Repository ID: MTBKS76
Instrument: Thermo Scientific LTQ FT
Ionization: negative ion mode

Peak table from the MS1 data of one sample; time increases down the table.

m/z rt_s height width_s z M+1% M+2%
367.153 1508 1.3e3 16 - - -
551.178 1508 1.1e3 27 - - -
1215.688 1511 1.2e3 84 - - -
867.298 1511 1.1e3 214 - - -
441.933 1511 8.3e2 51 - - -
1155.311 1513 5.6e3 13 1 50 -
1210.387 1513 3.2e3 11 - - -
1109.306 1513 2.3e3 11 - - -
1056.363 1513 2.1e3 11 - - -
761.348 1513 1.1e3 16 - - -
337.093 1516 2.5e3 19 - - -
403.162 1519 4.1e3 19 1 21 -
1180.378 1519 1.9e3 13 1 47 -
858.321 1519 1.6e3 16 - - -
469.194 1519 1.0e3 19 - - -
160.957 1522 5.5e3 376 - - -
640.265 1522 1.7e3 16 - - -
715.337 1522 1.4e3 38 - - -
571.074 1522 1.4e3 76 - - -
915.322 1522 8.9e2 27 - - -
1181.613 1522 8.2e2 62 - - -
1125.301 1524 2.4e3 11 - - -
1079.294 1524 1.6e3 11 - - -
473.203 1524 8.6e2 43 - - -
707.332 1524 8.5e2 33 - - -
268.962 1524 7.6e2 156 - - -
757.259 1527 5.1e3 16 1 39 -
794.821 1527 2.5e3 11 2 65 -
714.822 1527 1.5e3 16 - - -
594.278 1527 1.2e3 27 - - -
693.325 1527 1.1e3 43 1 50 -
763.346 1527 7.5e2 19 - - -
509.225 1530 2.5e3 16 - - -
443.120 1530 1.2e3 19 - - -
697.287 1532 1.6e3 11 - - -
325.097 1532 1.4e3 11 - - -
506.168 1532 1.1e3 14 - - -
295.046 1532 1.1e3 14 - - -
913.324 1532 1.0e3 35 - - -
613.216 1535 3.7e3 14 1 21 -
